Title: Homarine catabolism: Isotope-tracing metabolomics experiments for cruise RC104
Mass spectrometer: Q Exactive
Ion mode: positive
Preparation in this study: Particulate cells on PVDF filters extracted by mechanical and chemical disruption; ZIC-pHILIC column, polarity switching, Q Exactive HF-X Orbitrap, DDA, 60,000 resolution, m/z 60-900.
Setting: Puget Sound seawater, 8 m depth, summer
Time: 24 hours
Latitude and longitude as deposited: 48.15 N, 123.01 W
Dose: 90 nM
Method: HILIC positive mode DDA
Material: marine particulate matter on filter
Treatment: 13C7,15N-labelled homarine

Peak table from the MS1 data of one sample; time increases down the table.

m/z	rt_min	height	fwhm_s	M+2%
128.0707	12.28	1.1e4	99	-
184.1443	12.28	7.5e3	47	-
199.1692	12.28	6.8e3	28	-
164.0532	12.30	2.0e4	65	-
382.0649	12.30	1.9e4	22	-
117.0660	12.30	1.3e4	74	-
219.0974	12.30	1.3e4	25	-
123.3942	12.30	1.0e4	36	-
304.2478	12.30	7.6e3	55	-
341.0511	12.32	8.6e3	19	-
97.0845	12.32	7.8e3	22	-
436.3417	12.32	7.2e3	44	-
144.0655	12.34	1.9e4	21	-
98.0604	12.34	9.6e3	22	-
101.0349	12.34	8.1e3	26	-
398.0423	12.34	8.0e3	15	-
523.2058	12.37	9.7e3	36	-
158.1539	12.37	9.6e3	32	-
170.0268	12.37	7.7e3	22	-
256.1652	12.37	7.4e3	40	-
167.0430	12.39	7.0e3	7	-
95.0495	12.41	2.9e4	7	-
113.0712	12.41	1.2e4	34	-
112.0620	12.41	7.8e3	51	-
154.0049	12.41	7.0e3	16	-
246.1558	12.44	2.1e4	25	-
105.1106	12.44	1.7e4	47	-
218.1497	12.44	1.3e4	12	-
139.0281	12.44	1.1e4	33	-
341.0384	12.44	1.1e4	15	-
83.0381	12.44	8.9e3	30	-
186.1851	12.44	8.7e3	68	-
226.1800	12.44	8.1e3	17	-
219.0473	12.44	6.8e3	11	-
177.1062	12.44	6.7e3	12	-
159.0764	12.46	4.0e4	15	-
261.1078	12.46	3.4e4	18	-
226.0212	12.46	2.2e4	183	-
186.0775	12.46	1.5e4	30	-
139.0073	12.46	9.8e3	45	-
117.1024	12.46	9.6e3	39	-
285.1442	12.46	8.0e3	16	-
275.0907	12.46	8.0e3	13	-
319.1140	12.46	6.9e3	33	-
95.0495	12.48	2.7e4	14	-
179.0538	12.48	1.8e4	71	-
517.8906	12.48	7.2e3	12	-
522.2026	12.50	4.5e4	35	-
240.1421	12.50	8.4e3	28	-
106.0378	12.50	7.3e3	9	-
204.0866	12.50	7.0e3	8	-
141.0062	12.53	1.2e4	10	-
115.0948	12.53	8.3e3	23	-
321.0369	12.55	1.1e4	29	-
84.0118	12.57	3.9e4	138	-
276.1664	12.57	8.7e3	18	-
267.0771	12.57	7.5e3	29	-
83.5364	12.57	7.4e3	21	-
72.0853	12.57	6.9e3	29	-
238.0670	12.60	1.4e4	25	-
501.9131	12.60	1.3e4	117	-
141.0062	12.62	1.4e4	12	-
96.0448	12.62	9.7e3	34	-
166.9800	12.62	7.4e3	11	-
138.0548	12.64	4.2e4	5	-
265.0795	12.64	3.9e4	32	-
167.0493	12.64	3.6e4	192	-
123.0316	12.64	3.2e4	71	-
161.0960	12.64	2.3e4	58	-
274.2737	12.64	2.3e4	5	-
220.1330	12.64	2.0e4	127	-
206.0551	12.64	1.6e4	26	-
396.3943	12.64	1.5e4	93	-
352.9798	12.64	1.4e4	22	-
436.3418	12.64	1.3e4	19	-
234.1851	12.64	1.2e4	39	-
175.1228	12.64	1.1e4	103	-
124.9998	12.64	1.0e4	27	-
361.1528	12.64	8.0e3	36	-
99.0920	12.64	7.8e3	120	-
276.1187	12.64	7.5e3	14	-
137.0484	12.64	7.5e3	19	-
420.3314	12.64	7.5e3	12	-
195.0877	12.64	7.1e3	22	-
173.0209	12.67	4.3e4	34	-
88.0398	12.67	1.2e4	32	-
225.9839	12.67	7.4e3	45	-
123.0489	12.69	4.0e4	78	-
120.1020	12.69	1.6e4	26	-
365.1049	12.69	9.8e3	25	-
281.0571	12.69	8.0e3	19	-
229.1989	12.69	7.1e3	18	-
345.9155	12.69	6.9e3	12	-
74.1010	12.69	6.8e3	32	-
201.0388	12.71	2.3e4	123	-
178.1225	12.71	1.2e4	52	-
123.0152	12.71	9.0e3	179	-
223.0560	12.71	7.6e3	19	-
139.0551	12.73	2.5e4	21	-
197.0406	12.73	1.4e4	25	-
81.5211	12.73	1.3e4	18	-
161.1283	12.73	1.2e4	24	-
219.0224	12.73	1.0e4	26	-
177.0508	12.73	7.5e3	19	-
83.0561	12.76	1.3e4	65	-
368.9574	12.76	1.1e4	36	-
138.0581	12.76	1.0e4	28	-
352.2590	12.76	1.0e4	108	-
74.0929	12.76	8.7e3	65	-
193.1334	12.76	8.0e3	7	-
104.0372	12.76	7.4e3	26	-
72.0775	12.76	6.9e3	65	-
684.2552	12.78	3.8e4	33	-
95.0495	12.78	2.9e4	8	-
181.0476	12.78	2.4e4	96	-
259.0079	12.80	9.4e3	80	-
138.0548	12.82	3.5e4	7	-
129.0658	12.82	3.2e4	12	-
76.0763	12.82	2.0e4	6	-
140.0106	12.82	1.6e4	38	-
68.0501	12.82	1.5e4	120	-
142.0020	12.82	8.5e3	130	-
153.0505	12.82	8.0e3	113	-
137.0559	12.82	6.7e3	17	-
112.0508	12.85	1.7e4	88	-
186.9608	12.85	1.1e4	159	-
260.0527	12.85	8.5e3	21	-
215.0889	12.87	1.7e4	34	-
277.1391	12.87	1.6e4	18	-
123.0552	12.87	1.0e4	36	-
128.1182	12.87	8.6e3	109	-
61.0485	12.87	6.7e3	10	-
141.0063	12.90	1.3e4	19	-
417.1597	12.90	9.6e3	16	-
201.0344	12.92	2.0e4	36	-
183.1603	12.92	1.9e4	197	-
462.2177	12.92	1.7e4	16	-
214.1073	12.92	1.3e4	11	-
103.0869	12.92	1.2e4	184	-
101.0826	12.92	9.4e3	37	-
123.3943	12.92	9.2e3	7	-
83.0380	12.92	8.9e3	14	-
198.0171	12.92	6.9e3	10	-
324.2165	12.92	6.7e3	16	-
118.0351	12.94	2.3e4	126	-
439.1417	12.94	1.1e4	13	-
847.3102	12.94	8.3e3	24	-
208.1694	12.94	7.6e3	14	-
236.1126	12.94	7.4e3	18	-
242.9955	12.94	6.8e3	7	-
226.1800	12.94	6.7e3	10	-
439.1292	12.96	1.5e4	20	-
338.0899	12.96	9.2e3	14	-
181.1626	12.96	6.8e3	8	-
102.5358	12.99	1.8e4	7	-
170.0268	12.99	1.1e4	26	-
277.0432	12.99	1.0e4	34	-
401.0603	12.99	9.9e3	14	-
112.0997	12.99	8.8e3	61	-
196.9751	12.99	7.2e3	28	-
243.2064	12.99	6.9e3	42	-
124.0063	12.99	6.9e3	24	-
95.0495	13.01	2.9e4	9	-
846.3074	13.01	2.2e4	29	-
325.0427	13.01	1.4e4	29	-
186.0358	13.01	9.9e3	22	-
168.0501	13.01	8.6e3	99	-
179.1622	13.01	7.5e3	34	-
65.0267	13.01	6.9e3	16	-
115.9642	13.01	6.8e3	27	-
158.1539	13.04	9.1e3	42	-
165.1466	13.04	8.7e3	35	-
82.0531	13.04	8.2e3	45	-
203.9555	13.04	8.1e3	37	-
170.0116	13.06	2.6e4	27	-
145.9342	13.06	9.9e3	126	-
107.0606	13.06	7.2e3	37	-
109.1014	13.06	6.7e3	13	-
498.9145	13.09	9.9e3	91	-
88.1125	13.09	8.1e3	85	-
319.1143	13.09	8.0e3	33	-
254.9654	13.09	7.7e3	44	-
440.1157	13.09	7.3e3	19	-
262.1506	13.09	7.2e3	14	-
311.9658	13.13	1.1e4	83	-
254.9986	13.13	1.0e4	109	-
179.0636	13.13	7.7e3	27	-
89.0602	13.13	7.3e3	30	-
315.0035	13.13	7.2e3	18	-
524.8961	13.13	6.9e3	48	-
242.0194	13.16	8.6e3	119	-
161.9987	13.16	6.9e3	17	-
335.0732	13.18	3.0e4	18	-
275.1710	13.18	1.7e4	17	-
240.9854	13.18	9.2e3	14	-
245.9683	13.18	7.1e3	14	-
347.1668	13.21	9.5e3	21	-
268.9769	13.21	8.3e3	14	-
199.1885	13.21	7.0e3	20	-
123.0552	13.21	6.9e3	13	-
320.1090	13.23	1.0e4	124	-
308.1157	13.23	9.2e3	14	-
123.0655	13.23	9.0e3	32	-
114.9555	13.23	7.9e3	52	-
359.1382	13.23	7.7e3	31	-
124.0038	13.25	2.5e4	182	-
437.9963	13.25	2.1e4	119	-
99.9877	13.25	1.0e4	95	-
133.0634	13.25	9.0e3	77	-
125.0470	13.25	8.8e3	42	-
142.1226	13.25	8.7e3	97	-
168.0253	13.25	7.7e3	89	-
163.5245	13.25	7.3e3	30	-
239.9846	13.28	2.4e4	112	-
144.0517	13.28	1.2e4	93	-
324.0588	13.28	9.3e3	24	-
222.9523	13.28	8.7e3	63	-
294.9785	13.28	8.3e3	15	-
83.0382	13.30	7.3e3	29	-
275.0906	13.30	6.7e3	20	-
190.9562	13.33	1.6e4	17	-
126.0349	13.33	1.0e4	27	-
104.9081	13.33	9.1e3	32	-
304.1612	13.33	8.8e3	20	-
83.5363	13.33	8.3e3	24	-
147.0077	13.33	8.2e3	17	-
123.0655	13.33	8.2e3	31	-
149.0134	13.33	7.2e3	28	-
134.0963	13.33	6.9e3	53	-
95.0495	13.35	3.9e4	27	-
261.1555	13.35	3.5e4	14	-
232.9835	13.35	2.2e4	97	-
180.1089	13.35	1.1e4	138	-
542.9398	13.35	1.1e4	90	-
141.0062	13.35	1.0e4	17	-
106.0378	13.35	1.0e4	64	-
512.8946	13.35	9.8e3	32	-
304.9927	13.35	7.4e3	24	-
468.9050	13.35	6.7e3	30	-
140.0042	13.37	2.8e4	141	-
219.0472	13.37	8.3e3	38	-
327.9433	13.37	6.7e3	8	-
255.9621	13.39	1.2e4	87	-
122.9697	13.39	7.6e3	21	-
239.9639	13.41	2.2e4	56	-
283.9537	13.41	1.1e4	91	-
123.3941	13.41	1.0e4	28	-
178.0824	13.41	9.2e3	115	-
145.9853	13.41	8.4e3	8	-
229.1989	13.41	8.1e3	41	-
143.0664	13.41	7.8e3	59	-
232.1401	13.41	6.9e3	21	-
396.9697	13.44	2.4e4	120	-
289.9580	13.44	9.1e3	68	-
362.9270	13.44	8.6e3	18	-
348.0699	13.44	6.9e3	13	-
142.0263	13.46	2.9e4	35	-
197.9718	13.46	1.1e4	109	-
209.0518	13.46	9.5e3	84	-
240.9854	13.46	7.1e3	28	-
63.0641	13.46	6.7e3	14	-
226.1799	13.49	1.0e4	42	-
128.0707	13.49	7.5e3	18	-
330.9750	13.49	7.0e3	56	-
61.0485	13.51	7.4e3	32	-
96.0448	13.51	6.9e3	13	-
83.0162	13.54	2.2e4	7	-
117.0660	13.54	8.3e3	89	-
165.0302	13.54	7.4e3	51	-
496.9170	13.56	1.8e4	73	-
414.9801	13.56	1.5e4	82	-
223.0207	13.56	1.3e4	97	-
261.1430	13.56	9.7e3	53	-
345.9155	13.56	8.5e3	67	-
141.0062	13.56	7.9e3	28	-
120.9724	13.58	3.7e4	115	-
247.9602	13.58	2.4e4	87	-
438.9974	13.58	1.0e4	45	-
158.1539	13.58	8.2e3	33	-
240.9980	13.60	3.9e4	117	-
522.2025	13.60	3.1e4	26	-
115.0591	13.60	2.0e4	60	-
130.9328	13.60	1.6e4	101	-
415.9809	13.60	8.3e3	13	-
409.9838	13.60	8.1e3	69	-
101.0826	13.60	8.0e3	36	-
304.2478	13.60	7.9e3	49	-
253.9646	13.63	2.9e4	107	-
181.0476	13.63	2.8e4	93	-
346.9495	13.63	1.4e4	42	-
183.0321	13.63	8.1e3	86	-
225.9840	13.63	7.7e3	48	-
141.0220	13.63	7.6e3	41	-
110.0603	13.63	7.5e3	32	-
95.0495	13.65	4.1e4	18	-
267.9761	13.65	2.3e4	117	-
304.9366	13.65	1.5e4	45	-
162.9289	13.65	1.4e4	77	-
523.8952	13.65	1.2e4	77	-
319.1139	13.65	1.1e4	45	-
193.1335	13.65	7.9e3	94	-
314.0003	13.67	3.6e4	183	-
159.0076	13.67	1.3e4	103	-
187.1440	13.67	1.3e4	19	-
418.9514	13.67	1.0e4	79	-
498.9499	13.67	9.4e3	62	-
82.0531	13.67	7.7e3	11	-
240.1422	13.67	7.1e3	51	-
104.0372	13.67	7.1e3	20	-
221.9866	13.67	6.9e3	14	-
256.1653	13.67	6.8e3	25	-
279.0010	13.70	1.1e4	105	-
503.9106	13.70	7.2e3	12	-
145.9853	13.70	7.2e3	36	-
142.0479	13.72	1.5e4	24	-
286.2121	13.72	6.8e3	21	-
225.2071	13.74	2.3e4	309	-
439.9936	13.74	1.3e4	107	-
229.9497	13.74	1.0e4	74	-
75.0941	13.74	8.8e3	18	-
497.9179	13.74	7.7e3	36	-
86.0969	13.77	1.9e4	39	-
76.0763	13.77	1.9e4	88	-
123.3942	13.77	1.1e4	22	-
517.8908	13.77	1.0e4	91	-
126.0315	13.77	8.0e3	52	-
206.9338	13.77	7.9e3	18	-
359.1381	13.77	7.8e3	15	-
245.9684	13.77	7.4e3	34	-
186.9439	13.81	1.6e4	67	-
168.0501	13.81	1.1e4	65	-
284.9877	13.84	3.9e4	127	-
122.6880	13.84	1.1e4	32	-
201.0011	13.84	1.0e4	116	-
414.9443	13.84	7.4e3	12	-
183.0782	13.84	7.2e3	49	-
115.9642	13.84	6.9e3	41	-
242.9956	13.84	6.9e3	14	-
158.0147	13.86	2.2e4	127	-
392.2871	13.86	1.2e4	35	-
133.0971	13.86	1.1e4	159	-
398.9671	13.86	1.1e4	18	-
397.9706	13.86	1.1e4	41	-
160.0123	13.86	8.7e3	65	-
336.3257	13.86	8.0e3	50	-
83.0380	13.86	6.9e3	10	-
220.9194	13.89	1.5e4	31	-
182.0337	13.89	1.4e4	21	-
345.9414	13.89	9.7e3	108	-
525.8929	13.89	7.8e3	12	-
223.9865	13.91	2.4e4	113	-
233.9803	13.91	2.4e4	98	-
261.9459	13.91	1.5e4	67	-
106.0528	13.91	1.3e4	129	-
212.9382	13.91	9.4e3	106	-
254.9654	13.91	8.9e3	41	-
95.0495	13.93	4.0e4	8	-
221.0231	13.93	4.0e4	116	-
239.9639	13.93	2.2e4	43	-
179.9966	13.93	2.1e4	112	-
334.0892	13.93	1.7e4	111	-
142.0037	13.93	7.6e3	25	-
161.9987	13.93	7.2e3	42	-
74.5311	13.93	7.2e3	25	-
101.9845	13.95	2.8e4	192	-
238.9878	13.95	2.7e4	111	-
96.9577	13.95	2.2e4	108	-
219.9891	13.95	1.8e4	111	-
89.0602	13.95	1.1e4	22	-
203.9555	13.95	9.8e3	32	-
344.9550	13.95	9.7e3	83	-
61.0484	13.95	7.6e3	8	-
244.9343	13.95	7.6e3	38	-
224.9871	13.95	6.9e3	24	-
115.0602	13.97	1.4e4	42	-
434.9291	13.97	9.1e3	86	-
123.0654	13.97	7.9e3	45	-
181.1626	13.97	7.3e3	11	-
558.9173	13.97	6.9e3	20	-
95.0495	14.00	4.1e4	11	-
412.9471	14.00	1.6e4	115	-
268.9769	14.00	7.6e3	38	-
122.9699	14.00	7.4e3	20	-
157.9793	14.02	2.4e4	118	-
269.9737	14.02	9.3e3	116	-
211.1075	14.02	7.4e3	11	-
212.9857	14.04	3.1e4	124	-
62.9824	14.04	1.1e4	70	-
220.9899	14.04	7.2e3	25	-
241.0187	14.07	3.6e4	120	-
260.1505	14.07	2.7e4	105	-
375.1158	14.07	1.0e4	18	-
99.0407	14.07	9.5e3	124	-
114.9555	14.07	8.5e3	41	-
524.8959	14.07	8.0e3	14	-
259.0079	14.07	7.7e3	22	-
139.0501	14.07	6.8e3	17	-
307.9560	14.09	1.2e4	111	-
358.2008	14.09	8.4e3	70	-
141.0063	14.09	8.3e3	25	-
